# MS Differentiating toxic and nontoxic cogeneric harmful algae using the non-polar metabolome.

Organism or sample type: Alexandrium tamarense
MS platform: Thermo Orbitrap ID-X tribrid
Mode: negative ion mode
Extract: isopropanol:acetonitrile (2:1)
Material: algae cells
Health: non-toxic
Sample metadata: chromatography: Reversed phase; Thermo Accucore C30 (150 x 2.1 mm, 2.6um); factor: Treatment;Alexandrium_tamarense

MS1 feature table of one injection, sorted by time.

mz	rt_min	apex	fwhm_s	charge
225.897	0.11	9.5e4	5	-
215.869	0.12	1.7e5	6	-
217.866	0.12	1.3e5	6	-
219.846	0.12	1.1e5	11	-
257.820	0.12	9.8e4	11	-
349.944	0.12	9.0e4	6	-
205.840	0.13	1.7e5	8	-
207.837	0.13	1.5e5	10	-
255.823	0.14	8.9e4	14	-
197.808	0.15	1.1e5	11	-
173.926	0.17	1.7e5	34	-
163.897	0.56	1.3e5	28	-
199.851	0.65	9.9e4	13	-
212.911	0.66	2.1e5	15	-
200.859	0.66	1.7e5	11	-
163.897	0.68	2.3e5	7	-
257.820	0.69	5.0e5	2	-
157.863	0.69	4.9e5	2	-
255.823	0.69	4.6e5	2	-
165.837	0.69	4.2e5	16	-
209.834	0.69	3.2e5	2	-
154.869	0.69	3.1e5	2	-
168.836	0.69	2.1e5	4	-
156.866	0.69	2.1e5	3	-
219.846	0.69	1.6e5	2	-
167.834	0.69	1.6e5	4	-
299.866	0.69	1.5e5	3	-
259.817	0.69	1.5e5	2	-
159.860	0.69	1.3e5	3	-
215.869	0.69	8.9e4	3	-
170.833	0.70	3.0e5	4	-
158.847	0.70	2.7e5	4	-
166.026	0.70	1.9e5	7	-
166.833	0.70	1.8e5	4	-
172.830	0.70	1.7e5	4	-
402.123	0.70	1.2e5	8	-
182.930	0.71	4.1e5	6	1
294.039	0.71	3.5e5	8	-
212.006	0.71	1.3e5	7	-
949.671	0.71	1.2e5	3	1
296.036	0.71	1.1e5	6	-
413.118	0.71	1.0e5	7	-
180.973	0.71	9.7e4	4	-
204.792	0.71	9.1e4	6	-
258.062	0.72	4.2e5	8	-
217.030	0.72	3.5e5	7	-
939.642	0.72	2.7e5	5	1
322.886	0.72	2.6e5	2	1
181.017	0.72	2.2e5	8	-
167.002	0.72	1.6e5	10	-
341.947	0.72	1.4e5	7	-
387.133	0.72	1.2e5	6	-
362.940	0.72	1.1e5	5	-
213.964	0.72	9.7e4	3	-
310.070	0.73	3.8e5	7	1
168.038	0.73	2.5e5	5	-
399.906	0.73	1.2e5	5	-
326.759	0.73	1.2e5	4	-
152.944	0.73	1.2e5	6	-
413.105	0.73	1.1e5	6	-
380.110	0.73	1.0e5	7	-
208.845	0.73	9.3e4	4	-
240.052	0.73	9.1e4	6	-
274.896	0.74	4.7e5	5	-
324.823	0.74	3.5e5	4	-
408.934	0.74	3.3e5	6	-
217.938	0.74	2.9e5	6	-
270.799	0.74	2.8e5	4	-
232.998	0.74	2.6e5	8	-
322.825	0.74	2.5e5	4	-
400.902	0.74	2.5e5	6	-
206.908	0.74	2.5e5	7	-
378.847	0.74	2.5e5	4	-
243.099	0.74	2.4e5	11	-
403.089	0.74	2.4e5	6	-
585.231	0.74	2.4e5	7	-
392.810	0.74	2.3e5	4	-
490.892	0.74	2.1e5	7	-
290.957	0.74	1.8e5	6	-
344.880	0.74	1.7e5	4	-
494.826	0.74	1.6e5	4	-
238.835	0.74	1.5e5	4	-
152.973	0.74	1.4e5	5	-
152.884	0.74	1.3e5	4	-
224.966	0.74	1.2e5	6	-
154.970	0.74	1.1e5	4	-
430.772	0.74	1.1e5	3	-
436.806	0.74	1.0e5	3	-
449.082	0.74	1.0e5	7	-
191.922	0.74	9.4e4	6	-
426.838	0.74	9.1e4	3	-
296.851	0.74	9.1e4	4	-
516.083	0.74	9.0e4	6	-
1253.360	0.74	8.8e4	3	-
234.841	0.75	5.6e5	5	1
157.908	0.75	4.8e5	7	1
330.917	0.75	4.6e5	6	1
390.873	0.75	4.2e5	4	1
284.925	0.75	3.8e5	6	1
388.876	0.75	3.8e5	5	1
322.886	0.75	3.7e5	3	1
232.844	0.75	3.4e5	5	-
334.851	0.75	2.9e5	4	-
367.882	0.75	2.8e5	6	-
448.832	0.75	2.7e5	4	-
342.883	0.75	2.6e5	5	-
332.854	0.75	2.5e5	4	-
482.860	0.75	2.4e5	6	1
512.886	0.75	2.3e5	6	-
480.863	0.75	2.2e5	6	1
352.912	0.75	2.1e5	5	-
456.864	0.75	1.9e5	4	-
289.949	0.75	1.9e5	6	-
438.803	0.75	1.9e5	4	-
208.906	0.75	1.8e5	5	-
514.884	0.75	1.8e5	5	-
212.940	0.75	1.8e5	6	-
326.820	0.75	1.8e5	4	-
436.867	0.75	1.7e5	6	-
214.937	0.75	1.6e5	6	-
271.889	0.75	1.6e5	4	-
440.801	0.75	1.6e5	3	-
316.791	0.75	1.5e5	4	-
269.892	0.75	1.4e5	7	-
466.893	0.75	1.4e5	6	-
382.842	0.75	1.3e5	4	-
516.820	0.75	1.3e5	3	-
210.842	0.75	1.3e5	4	-
151.947	0.75	1.3e5	5	-
336.849	0.75	1.3e5	4	-
314.854	0.75	1.3e5	4	-
506.792	0.75	1.3e5	3	-
390.813	0.75	1.2e5	3	-
580.872	0.75	1.2e5	3	-
448.893	0.75	1.1e5	5	-
400.842	0.75	1.1e5	3	-
474.828	0.75	1.0e5	4	3
394.807	0.75	9.4e4	4	-
237.839	0.75	9.1e4	3	-
220.932	0.75	8.9e4	6	-
398.905	0.76	5.1e5	5	-
444.898	0.76	4.0e5	6	1
268.802	0.76	3.8e5	4	-
266.865	0.76	3.2e5	5	-
320.889	0.76	3.1e5	6	-
264.868	0.76	3.1e5	5	-
380.844	0.76	3.1e5	4	-
294.953	0.76	3.0e5	6	-
248.864	0.76	2.9e5	4	-
165.940	0.76	2.8e5	6	-
150.947	0.76	2.7e5	6	-
446.835	0.76	2.3e5	4	-
266.804	0.76	2.1e5	4	-
314.794	0.76	2.0e5	4	-
173.436	0.76	2.0e5	4	-
458.861	0.76	1.8e5	4	-
492.889	0.76	1.7e5	7	1
472.831	0.76	1.5e5	5	-
450.830	0.76	1.5e5	4	-
312.797	0.76	1.3e5	3	-
233.845	0.76	1.2e5	5	-
254.839	0.76	1.1e5	2	-
328.756	0.76	1.1e5	4	-
492.829	0.76	1.0e5	5	-
570.844	0.76	9.6e4	4	-
428.775	0.76	9.3e4	4	-
276.893	0.77	3.1e5	5	-
312.857	0.77	2.8e5	4	-
310.860	0.77	2.2e5	6	-
341.088	0.77	1.7e5	6	-
163.002	0.77	1.4e5	6	-
265.931	0.77	1.4e5	6	-
268.862	0.77	1.2e5	4	-
402.839	0.77	1.2e5	3	-
410.931	0.77	9.7e4	5	-
276.954	0.77	9.4e4	5	-
222.969	0.78	3.1e5	6	-
454.927	0.78	2.7e5	8	-
380.905	0.78	1.9e5	6	-
502.857	0.78	1.9e5	4	1
434.869	0.78	1.5e5	6	-
342.943	0.78	1.4e5	8	-
241.012	0.78	1.3e5	7	-
358.850	0.78	1.3e5	4	-
312.067	0.78	1.3e5	6	-
356.852	0.78	1.1e5	5	-
506.852	0.78	9.0e4	4	-
292.954	0.78	8.8e4	4	-
340.946	0.78	4.9e5	8	-
228.964	0.78	1.7e5	8	-
196.025	0.78	1.2e5	6	-
265.039	0.78	1.2e5	6	-
226.036	0.78	1.1e5	5	-
336.949	0.78	1.0e5	5	-
560.875	0.78	9.6e4	4	-
447.896	0.78	9.4e4	4	-
269.044	0.79	3.6e5	4	-
268.041	0.79	2.4e5	7	-
212.057	0.79	1.9e5	11	-
226.997	0.79	1.9e5	7	-
327.120	0.79	1.8e5	13	-
294.075	0.79	1.3e5	3	-
284.134	0.79	1.1e5	7	-
264.052	0.80	5.2e5	7	-
293.080	0.80	2.0e5	3	-
385.106	0.80	2.0e5	7	-
313.062	0.80	2.0e5	3	-
409.127	0.80	1.9e5	5	-
471.143	0.80	1.9e5	5	-
227.967	0.80	1.8e5	8	-
321.038	0.80	1.7e5	7	-
179.056	0.80	1.4e5	7	-
291.065	0.80	1.2e5	4	-
374.221	0.80	1.2e5	3	-
173.030	0.81	4.1e5	10	-
433.164	0.81	3.9e5	9	-
407.112	0.81	3.2e5	4	-
435.099	0.81	3.1e5	3	-
595.260	0.81	2.8e5	8	-
403.117	0.81	2.7e5	7	-
377.160	0.81	2.6e5	8	-
441.133	0.81	2.5e5	4	-
435.143	0.81	2.4e5	7	-
339.077	0.81	2.4e5	5	-
375.158	0.81	2.3e5	8	-
333.111	0.81	2.2e5	7	-
253.109	0.81	2.2e5	8	-
361.106	0.81	2.2e5	5	-
437.096	0.81	2.2e5	4	-
527.165	0.81	2.2e5	7	-
220.098	0.81	2.2e5	8	-
311.046	0.81	2.2e5	3	-
393.150	0.81	2.1e5	7	-
333.006	0.81	2.1e5	2	-
443.166	0.81	2.0e5	3	-
449.159	0.81	2.0e5	8	-
425.137	0.81	2.0e5	2	-
413.137	0.81	1.9e5	7	-
349.106	0.81	1.9e5	7	-
473.159	0.81	1.8e5	7	-
477.127	0.81	1.7e5	4	-
415.117	0.81	1.7e5	4	-
192.067	0.81	1.5e5	4	-
351.121	0.81	1.5e5	2	-
949.671	0.81	1.5e5	7	-
434.195	0.81	1.4e5	5	-
423.125	0.81	1.4e5	3	-
313.043	0.81	1.4e5	2	-
455.125	0.81	1.4e5	3	-
263.070	0.81	1.3e5	2	-
277.085	0.81	1.3e5	3	-
367.072	0.81	1.2e5	3	-
502.918	0.81	1.2e5	3	-
391.153	0.82	5.5e5	7	-
731.321	0.82	5.3e5	7	1
331.009	0.82	5.1e5	3	-
419.148	0.82	5.0e5	7	-
457.164	0.82	4.8e5	6	1
329.012	0.82	4.7e5	3	-
361.142	0.82	4.5e5	6	-
421.128	0.82	4.5e5	5	-
489.191	0.82	4.4e5	6	-
387.122	0.82	4.4e5	6	-
415.138	0.82	4.2e5	4	-
279.064	0.82	4.2e5	4	-
759.360	0.82	3.7e5	8	1
441.169	0.82	3.7e5	8	-
445.164	0.82	3.7e5	7	-
439.153	0.82	3.5e5	4	-
393.132	0.82	3.3e5	8	-
363.145	0.82	3.2e5	7	-
499.175	0.82	2.9e5	7	-
429.169	0.82	2.9e5	8	-
369.111	0.82	2.6e5	6	-
227.060	0.82	2.5e5	9	-
307.096	0.82	2.5e5	6	-
375.121	0.82	2.4e5	7	-
475.130	0.82	2.4e5	7	-
237.114	0.82	2.3e5	8	-
431.185	0.82	2.3e5	7	-
466.186	0.82	2.3e5	7	-
461.159	0.82	2.2e5	7	-
433.127	0.82	2.0e5	7	-
513.104	0.82	2.0e5	3	-
503.170	0.82	1.9e5	5	-
500.921	0.82	1.9e5	7	-
537.168	0.82	1.8e5	7	-
513.123	0.82	1.8e5	7	-
363.139	0.82	1.7e5	2	-
349.142	0.82	1.7e5	6	-
353.116	0.82	1.6e5	6	-
187.083	0.82	1.6e5	8	-
403.134	0.82	1.6e5	8	-
505.186	0.82	1.6e5	11	-
785.289	0.82	1.5e5	3	-
511.107	0.82	1.5e5	3	-
447.161	0.82	1.4e5	4	-
493.141	0.82	1.3e5	4	-
357.111	0.82	1.2e5	3	-
183.066	0.82	1.2e5	2	-
369.087	0.82	1.1e5	4	-
162.842	0.82	9.2e4	7	-
335.150	0.83	5.5e5	9	-
401.137	0.83	5.1e5	7	-
501.191	0.83	5.0e5	7	1
485.196	0.83	4.9e5	7	-
437.114	0.83	3.9e5	7	-
473.196	0.83	3.9e5	7	-
385.142	0.83	3.8e5	7	-
265.109	0.83	3.6e5	9	-
351.145	0.83	3.6e5	9	-
517.186	0.83	3.5e5	8	-
749.331	0.83	3.4e5	6	-
763.311	0.83	3.4e5	7	-
439.130	0.83	3.3e5	6	-
399.122	0.83	3.2e5	7	-
525.168	0.83	3.1e5	7	-
313.130	0.83	3.0e5	8	-
783.292	0.83	3.0e5	3	-
347.150	0.83	2.9e5	9	-
279.124	0.83	2.8e5	8	-
291.124	0.83	2.7e5	9	-
407.148	0.83	2.7e5	7	-
409.119	0.83	2.6e5	7	-
765.326	0.83	2.6e5	7	-
515.207	0.83	2.5e5	7	-
447.180	0.83	2.5e5	7	-
287.114	0.83	2.5e5	9	-
343.116	0.83	2.5e5	4	-
443.148	0.83	2.4e5	7	-
413.174	0.83	2.4e5	7	-
341.160	0.83	2.4e5	8	-
503.206	0.83	2.3e5	7	-
403.176	0.83	2.3e5	7	-
493.209	0.83	2.3e5	6	-
603.266	0.83	2.3e5	6	-
406.128	0.83	2.2e5	4	-
315.100	0.83	2.1e5	6	-
389.174	0.83	2.1e5	7	-
763.347	0.83	2.1e5	6	-
307.119	0.83	2.1e5	8	-
779.342	0.83	2.0e5	4	-
441.127	0.83	2.0e5	7	-
427.153	0.83	2.0e5	4	-
485.159	0.83	1.9e5	7	-
303.101	0.83	1.8e5	7	-
235.098	0.83	1.8e5	7	-
473.091	0.83	1.8e5	4	-
789.371	0.83	1.8e5	5	-
459.143	0.83	1.8e5	4	-
491.125	0.83	1.8e5	5	-
411.166	0.83	1.8e5	9	-
345.111	0.83	1.7e5	8	-
519.201	0.83	1.6e5	8	-
407.085	0.83	1.6e5	6	-
593.237	0.83	1.6e5	8	-
515.170	0.83	1.6e5	7	-
469.164	0.83	1.6e5	10	-
453.109	0.83	1.4e5	4	-
411.098	0.83	1.4e5	4	-
441.150	0.83	1.1e5	3	-
415.153	0.84	5.5e5	7	1
359.150	0.84	5.0e5	8	-
207.837	0.84	5.0e5	8	-
409.101	0.84	3.1e5	7	-
381.155	0.84	3.0e5	9	-
477.146	0.84	2.7e5	7	-
519.157	0.84	2.6e5	7	-
405.088	0.84	2.6e5	6	-
523.152	0.84	2.5e5	6	-
393.155	0.84	2.3e5	10	-
767.297	0.84	2.3e5	3	-
521.154	0.84	2.3e5	6	-
370.151	0.84	2.3e5	6	-
457.200	0.84	2.1e5	7	-
531.202	0.84	2.0e5	6	-
459.135	0.84	1.9e5	9	-
423.203	0.84	1.9e5	9	-
423.098	0.84	1.8e5	8	-
463.148	0.84	1.8e5	8	-
479.143	0.84	1.8e5	6	-
495.225	0.84	1.7e5	7	-
473.177	0.84	1.7e5	8	-
389.093	0.84	1.7e5	7	-
475.175	0.84	1.7e5	9	-
487.193	0.84	1.7e5	4	-
743.329	0.84	1.6e5	8	-
553.163	0.84	1.6e5	3	-
511.170	0.84	1.5e5	3	-
455.193	0.84	1.5e5	5	-
499.211	0.84	1.5e5	6	-
426.177	0.84	1.5e5	6	-
423.166	0.84	1.4e5	7	-
391.116	0.84	1.4e5	6	-
529.186	0.84	1.4e5	5	-
281.103	0.84	1.3e5	6	-
199.098	0.84	1.3e5	7	-
511.151	0.84	1.2e5	4	-
425.114	0.84	1.1e5	4	-
757.344	0.85	5.3e5	9	1
